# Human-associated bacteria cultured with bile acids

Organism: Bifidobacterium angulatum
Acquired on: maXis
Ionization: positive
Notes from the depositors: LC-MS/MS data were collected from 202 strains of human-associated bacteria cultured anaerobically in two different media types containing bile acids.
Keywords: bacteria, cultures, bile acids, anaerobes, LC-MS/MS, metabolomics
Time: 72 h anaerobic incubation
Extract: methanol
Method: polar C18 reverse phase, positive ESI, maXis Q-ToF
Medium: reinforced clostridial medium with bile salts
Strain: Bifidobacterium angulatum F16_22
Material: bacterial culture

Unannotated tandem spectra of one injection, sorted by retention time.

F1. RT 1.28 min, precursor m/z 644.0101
{"mass": [152.0595,310.1306,328.1425,390.1706,426.2015,456.2264,470.1810,487.2184,488.2169,544.2369],
 "intensity": [30,32,22,23,25,45,23,100,30,43]}

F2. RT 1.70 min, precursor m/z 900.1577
{"mass": [116.0707,121.0642,136.0753,262.1113,279.1337,280.1374],
 "intensity": [35,5,37,6,100,22]}

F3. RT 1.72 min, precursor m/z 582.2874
{"mass": [129.1057,187.1086,244.1318,268.1289,357.1790,414.2376,454.2317,455.2237,527.2291,582.2847],
 "intensity": [19,37,18,18,43,34,100,35,19,19]}

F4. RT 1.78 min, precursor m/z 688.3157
{"mass": [110.0705,227.1134,244.0922,295.0931,296.0887,313.1029,408.1672,617.2784,634.2784,652.2872],
 "intensity": [45,100,23,29,25,26,28,31,38,37]}

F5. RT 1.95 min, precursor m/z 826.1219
{"mass": [188.0712,205.0967,206.0963,622.0280,623.0275],
 "intensity": [38,15,6,100,13]}

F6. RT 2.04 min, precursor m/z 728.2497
{"mass": [130.0473,147.0774,185.0585,205.0972,216.1363,262.1046,277.1004,374.1057,444.2420,521.1636],
 "intensity": [24,53,18,43,35,100,46,28,24,24]}

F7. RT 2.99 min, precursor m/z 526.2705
{"mass": [127.0856,217.1321,229.1557,230.1587,245.1272,341.1510,343.1671,371.1589,383.2296,399.2026],
 "intensity": [14,21,100,16,15,14,26,16,17,18]}

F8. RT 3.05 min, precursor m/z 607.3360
{"mass": [86.0961,136.0728,155.0814,185.1671,213.0889,213.1592,230.1137,231.1188,337.2237,365.2182],
 "intensity": [9,11,9,9,12,9,100,13,24,16]}

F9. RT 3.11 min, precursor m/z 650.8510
{"mass": [201.1239,213.0874,230.1142,231.1166,245.1314,300.1933,337.2227,365.2191,399.2052,594.3264],
 "intensity": [39,16,100,21,12,33,28,15,12,25]}

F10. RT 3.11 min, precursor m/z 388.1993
{"mass": [120.0837,171.1504,297.1470,300.0934,345.6678,347.1626,351.1587,361.6599,368.6796,369.1722],
 "intensity": [21,100,29,21,19,22,20,41,50,20]}

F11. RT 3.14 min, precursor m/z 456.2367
{"mass": [91.0530,120.0808,136.0749,137.0767,235.1434,236.1477,281.0941,292.1264,405.2154,439.1877],
 "intensity": [9,6,100,11,35,8,8,6,18,8]}

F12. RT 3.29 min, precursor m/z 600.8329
{"mass": [84.0823,129.1009,136.0766,173.1285,183.1502,189.0856,217.0870,283.1488,319.1501,534.8239],
 "intensity": [20,21,18,17,18,100,27,17,16,18]}

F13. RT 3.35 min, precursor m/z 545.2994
{"mass": [155.0817,173.1279,201.1253,217.1335,229.1541,235.1452,286.1750,302.1440,383.2288,530.2927],
 "intensity": [16,34,38,21,100,22,30,16,20,17]}

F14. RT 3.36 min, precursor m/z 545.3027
{"mass": [116.0721,136.0738,155.0845,173.1286,201.1259,211.1073,229.1567,286.1774,300.1927,383.2277],
 "intensity": [36,28,36,77,70,39,40,34,39,100]}

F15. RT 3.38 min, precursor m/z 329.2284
{"mass": [86.0566,98.0618,121.0794,138.9925,156.0829,173.0570,201.0759,283.0731,294.1964,329.2282],
 "intensity": [8,11,11,8,10,11,9,11,10,100]}

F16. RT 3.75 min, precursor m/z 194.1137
{"mass": [84.9611,98.0564,107.0493,110.9739,135.0439,136.0509,137.0728,137.9751,150.0184,159.0901],
 "intensity": [21,12,100,10,78,14,10,10,11,10]}

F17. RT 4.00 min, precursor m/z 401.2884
{"mass": [84.9557,115.9566,121.0298,128.9562,129.1021,133.9707,226.0866,241.0220,398.3379,401.2852],
 "intensity": [5,9,6,10,5,9,5,5,20,100]}

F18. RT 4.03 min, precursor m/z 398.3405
{"mass": [115.0837,139.0217,150.8942,184.9052,202.1116,218.0284,224.9613,242.1186,396.0161,398.3396],
 "intensity": [7,8,7,7,7,9,9,8,9,100]}

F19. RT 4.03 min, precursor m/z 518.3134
{"mass": [80.9480,257.9758,279.9050,337.2610,361.0002,366.8737,413.2643,414.2666,431.2897,518.3109],
 "intensity": [19,14,11,15,14,14,25,14,11,100]}

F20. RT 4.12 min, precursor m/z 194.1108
{"mass": [96.0851,100.9288,107.0481,126.0833,135.0434,136.0443,143.9767,153.0201,170.9387,194.1131],
 "intensity": [8,7,86,10,100,19,9,11,7,8]}

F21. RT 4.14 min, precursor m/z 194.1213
{"mass": [98.0622,107.0493,135.0439,135.0954,136.0432,148.0874,161.0674,167.9513,172.9503,182.8703],
 "intensity": [8,69,100,11,8,6,7,7,6,5]}

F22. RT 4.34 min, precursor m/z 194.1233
{"mass": [80.9484,84.0804,98.0663,107.0502,108.0582,133.0691,135.0442,143.9744,150.9339,152.9578],
 "intensity": [7,8,8,68,7,6,100,7,7,7]}

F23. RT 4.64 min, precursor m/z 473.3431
{"mass": [86.0605,128.9532,204.0570,258.9206,262.9441,283.1106,294.9233,338.9514,405.1107,473.3462],
 "intensity": [5,5,5,4,5,4,5,4,5,100]}

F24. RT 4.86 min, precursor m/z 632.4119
{"mass": [337.2515,355.2632,356.2669,373.2758,374.2759,431.2798,447.2423,465.2518,466.2548,483.2653],
 "intensity": [5,100,21,19,6,14,17,27,7,5]}

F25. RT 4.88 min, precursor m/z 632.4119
{"mass": [355.2639,356.2668,373.2750,374.2770,431.2787,447.2430,448.2446,465.2531,466.2556,483.2642],
 "intensity": [100,24,22,7,14,17,7,26,7,6]}

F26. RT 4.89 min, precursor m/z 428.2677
{"mass": [213.1628,245.1525,355.2626,356.2666,373.2759,411.2221],
 "intensity": [6,7,100,30,7,5]}

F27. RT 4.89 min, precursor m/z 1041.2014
{"mass": [355.2637,373.2751,374.2765,623.9113,632.4128,632.9156,633.4161,817.5841,855.5319,856.5337],
 "intensity": [29,66,16,17,100,83,34,29,57,40]}

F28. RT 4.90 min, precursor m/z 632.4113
{"mass": [355.2631,356.2656,357.2698,373.2743,431.2790,432.2808,447.2419,465.2513,466.2562,483.2623],
 "intensity": [100,24,6,23,18,5,15,31,10,7]}

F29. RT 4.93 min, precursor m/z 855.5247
{"mass": [129.1025,431.2727,432.2857,447.2449,448.2525,453.2551,465.2535,466.2407,467.2597,855.5314],
 "intensity": [7,12,9,28,11,14,43,12,12,100]}

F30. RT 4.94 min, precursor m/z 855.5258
{"mass": [447.2465,448.2556,453.2587,465.2475,466.2519,467.2710,492.7531,645.8491,701.8492,855.5283],
 "intensity": [58,16,26,88,37,14,8,10,8,100]}

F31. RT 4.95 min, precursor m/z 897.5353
{"mass": [431.2749,453.2636,489.2354,490.2418,491.2350,492.2368,861.5414],
 "intensity": [14,24,100,26,26,9,5]}

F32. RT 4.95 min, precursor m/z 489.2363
{"mass": [80.9488,82.9433,429.2213,431.2773,433.2430,447.2375,453.2623,454.2510,456.7554,465.2555],
 "intensity": [63,23,35,81,54,100,67,27,21,98]}

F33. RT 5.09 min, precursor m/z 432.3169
{"mass": [102.0609,121.0962,158.9619,159.1202,172.0517,224.1309,226.9507,338.9825,373.2703,390.0214],
 "intensity": [57,58,78,100,58,76,74,71,62,94]}

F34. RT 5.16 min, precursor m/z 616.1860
{"mass": [333.9455,393.9672,413.9734,475.9929,477.9921,540.0090,555.1708,557.1646,558.1675,616.1882],
 "intensity": [43,33,62,57,42,100,40,55,40,55]}

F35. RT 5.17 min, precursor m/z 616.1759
{"mass": [128.1110,331.9560,393.9723,457.9800,496.0012,540.0090,557.1619,558.0046,614.1583,616.1760],
 "intensity": [10,11,20,13,13,22,50,12,15,100]}

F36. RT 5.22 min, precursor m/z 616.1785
{"mass": [247.9342,268.9372,300.9063,477.9730,540.0070,557.1595,558.0298,558.1611,613.3467,616.1755],
 "intensity": [8,8,8,11,15,34,11,15,9,100]}

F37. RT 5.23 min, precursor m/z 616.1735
{"mass": [344.9679,382.7767,393.9797,415.9707,457.5598,498.1467,540.0030,557.1624,558.1688,616.1771],
 "intensity": [8,7,11,9,7,7,14,32,17,100]}

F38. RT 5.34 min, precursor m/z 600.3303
{"mass": [215.1409,280.9050,302.9346,358.2502,392.8045,457.0110,461.9626,523.7444,562.3679,600.3324],
 "intensity": [10,14,11,11,10,11,13,11,11,100]}

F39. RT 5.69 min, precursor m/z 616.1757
{"mass": [183.1484,267.9430,366.0222,424.7385,540.0106,555.1608,557.1642,558.1675,614.1708,616.1763],
 "intensity": [9,10,11,9,32,19,49,18,10,100]}

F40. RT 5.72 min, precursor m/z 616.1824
{"mass": [90.9781,221.0416,248.9768,413.9907,555.1783,557.1593,558.0277,558.1662,572.1570,616.1749],
 "intensity": [6,7,8,7,9,32,9,10,9,100]}

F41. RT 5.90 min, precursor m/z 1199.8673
{"mass": [415.2824,416.2857,417.2894,433.2928,434.2971,807.5737,808.5783],
 "intensity": [100,26,4,17,4,28,13]}

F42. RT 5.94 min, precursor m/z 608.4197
{"mass": [339.2726,357.2805,358.2818,403.2653,412.2731,421.2765,431.2434,449.2574,450.2617,467.2664],
 "intensity": [4,100,25,5,9,5,11,18,7,14]}

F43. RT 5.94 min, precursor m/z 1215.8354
{"mass": [431.2546,437.2616,823.5393,824.5428,825.5471,829.5552,830.5656],
 "intensity": [9,10,100,44,15,18,5]}

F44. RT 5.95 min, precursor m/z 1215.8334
{"mass": [431.2568,437.2629,823.5393,824.5435,825.5452,829.5572,830.5591],
 "intensity": [11,18,100,55,14,30,8]}

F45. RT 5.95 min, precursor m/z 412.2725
{"mass": [107.0836,135.1199,147.1181,149.1333,175.1495,247.1722,275.1984,357.2788,358.2823,395.2259],
 "intensity": [14,9,9,12,10,10,13,100,33,16]}

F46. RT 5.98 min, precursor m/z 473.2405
{"mass": [80.9476,82.9457,357.2736,395.2469,415.2834,431.2449,437.2680,438.2737,449.2606,467.2678],
 "intensity": [100,43,16,13,92,35,81,22,19,14]}

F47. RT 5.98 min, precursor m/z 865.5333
{"mass": [80.9481,82.9447,358.2824,415.2903,437.2606,438.2683,473.2399,474.2459,475.2372,476.2372],
 "intensity": [22,11,7,7,26,12,100,15,30,6]}

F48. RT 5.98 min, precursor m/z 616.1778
{"mass": [163.1449,198.1322,357.2767,437.2675,540.0140,557.1682,558.1752,559.1736,614.1751,616.1775],
 "intensity": [11,8,11,14,13,46,17,10,15,100]}

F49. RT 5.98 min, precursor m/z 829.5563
{"mass": [389.1797,392.2971,416.2643,437.1862,437.2625,438.2665,456.2733,617.3493,825.5403,829.5624],
 "intensity": [5,4,5,15,100,29,6,4,7,13]}

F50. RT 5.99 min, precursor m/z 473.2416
{"mass": [80.9474,82.9445,413.2323,415.2822,431.2440,435.2420,437.2612,438.2672,449.2475,473.2463],
 "intensity": [57,33,15,46,24,14,100,14,14,16]}

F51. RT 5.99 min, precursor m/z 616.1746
{"mass": [393.9666,437.2686,475.9972,495.2246,540.0215,555.1693,557.1639,558.1634,614.1760,616.1728],
 "intensity": [6,8,6,5,7,5,41,16,7,100]}

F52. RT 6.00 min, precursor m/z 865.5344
{"mass": [80.9468,197.1322,437.2669,471.2182,473.2423,474.2436,475.2405,476.2379,635.0966,823.0076],
 "intensity": [14,5,33,6,100,35,64,7,7,5]}

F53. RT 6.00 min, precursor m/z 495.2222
{"mass": [80.9472,226.1160,319.1052,320.1541,359.3034,376.1615,404.2523,437.1931,437.2615,438.2714],
 "intensity": [8,8,10,8,8,9,8,8,100,21]}

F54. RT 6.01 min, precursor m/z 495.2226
{"mass": [80.9443,83.0608,107.0900,233.0750,358.2820,431.2522,437.2630,437.3971,438.2639,448.2510],
 "intensity": [12,13,14,9,8,19,100,13,9,12]}

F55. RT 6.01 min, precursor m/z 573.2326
{"mass": [204.9212,247.0626,271.0724,311.1645,355.2584,416.2833,437.2632,438.2731,471.0670,505.2444],
 "intensity": [9,10,9,10,9,14,100,19,9,20]}

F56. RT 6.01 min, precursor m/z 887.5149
{"mass": [437.2553,473.2345,495.2254,496.2230,497.2225,540.8541,567.0580,845.5181,851.5475,868.6235],
 "intensity": [41,11,100,21,33,11,11,27,15,11]}

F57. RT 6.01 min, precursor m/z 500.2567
{"mass": [107.9661,119.0838,228.8913,254.9015,268.9825,288.9213,415.2713,431.2870,437.2607,497.2584],
 "intensity": [8,7,7,6,10,7,16,6,100,7]}

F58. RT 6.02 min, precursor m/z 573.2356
{"mass": [326.9077,360.3288,361.1362,388.0470,415.2751,435.2213,437.2620,438.2706,449.2742,505.2507],
 "intensity": [14,9,10,14,11,13,100,36,12,17]}

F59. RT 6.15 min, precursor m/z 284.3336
{"mass": [83.0844,154.9677,221.1606,242.3027,255.1961,284.3333],
 "intensity": [8,6,9,10,5,100]}

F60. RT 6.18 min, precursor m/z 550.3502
{"mass": [106.9463,128.9544,161.0910,210.0481,266.9378,275.0318,278.8961,437.7313,451.1711,550.3449],
 "intensity": [9,18,8,9,9,8,8,10,8,100]}
